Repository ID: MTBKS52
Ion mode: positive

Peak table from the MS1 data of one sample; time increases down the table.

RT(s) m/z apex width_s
711 128.955 2.3e1 12
712 153.962 1.1e1 3
712 142.991 9.1e0 4
712 520.294 9.1e0 3
712 171.142 5.1e0 5
712 186.958 3.4e1 6
712 496.294 7.1e0 5
713 138.980 7.2e0 5
713 484.355 1.1e1 3
713 169.979 8.8e0 9
713 142.959 6.2e0 3
714 100.016 1.4e1 6
714 113.018 2.1e1 22
714 112.521 1.8e1 6
714 401.261 1.6e1 6
715 445.280 9.1e0 4
715 396.308 6.9e0 7
716 338.258 8.1e0 5
717 256.921 5.5e0 5
717 125.962 6.1e0 4
717 102.094 5.1e0 7
717 114.013 5.1e0 5
718 489.118 7.1e0 5
718 158.961 5.1e1 6
718 142.983 1.3e1 4
718 158.008 9.1e0 5
719 111.522 2.9e1 5
719 140.998 2.0e1 6
719 102.511 7.1e0 3
720 141.962 4.4e1 7
720 455.256 1.7e1 4
720 144.995 6.7e0 2
720 445.276 6.1e0 4
720 365.101 5.1e0 4
721 184.984 3.2e1 11
721 410.331 1.0e1 3
721 113.514 5.1e0 3
722 130.971 1.7e1 9
722 100.013 1.0e1 3
722 101.073 9.8e0 4
722 111.525 3.2e1 9
722 140.992 1.6e1 5
723 182.971 1.8e1 4
723 480.270 1.2e1 5
723 313.883 6.1e0 4
724 137.967 1.6e1 2
724 365.253 1.4e1 7
725 128.958 2.2e1 7
725 112.518 2.1e1 22
725 117.964 1.4e1 6
726 113.016 1.7e1 7
726 128.954 1.6e1 8
726 102.035 5.6e0 9
727 182.183 5.1e0 5
728 335.250 3.8e1 16
728 165.986 1.1e1 3
728 178.990 9.1e0 4
728 171.991 8.1e0 5
728 114.016 6.8e0 7
728 371.255 6.1e0 4
728 273.162 6.1e0 5
728 139.029 7.1e0 4
729 184.981 3.0e1 13
729 169.980 8.1e0 3
730 111.522 3.5e1 8
730 128.949 1.6e1 5
730 142.994 1.0e1 6
730 102.093 8.1e0 3
730 639.122 5.1e0 5
730 245.864 5.1e0 5
731 241.878 1.9e1 8
731 433.209 1.7e1 5
731 117.970 1.1e1 4
731 100.013 1.1e1 3
731 163.996 7.1e0 4
732 158.963 4.5e1 17
732 110.022 3.9e1 2
732 101.074 2.0e1 5
732 223.979 1.2e1 5
733 102.517 5.1e0 10
733 174.958 5.1e0 7
733 140.991 2.1e1 4
733 243.885 1.3e1 3
734 139.988 5.6e1 19
734 102.130 6.1e0 4
734 139.992 4.8e1 10
734 157.997 6.1e0 9
734 108.962 5.1e0 5
735 100.016 9.9e0 6
735 101.008 5.1e0 4
735 401.264 1.2e1 5
735 102.095 7.1e0 3
735 295.881 5.1e0 6
736 157.001 7.1e0 3
736 156.972 6.1e0 3
736 143.963 3.3e1 29
737 454.260 4.0e1 4
737 102.129 8.1e0 6
737 185.987 5.1e0 3
738 112.521 2.2e1 14
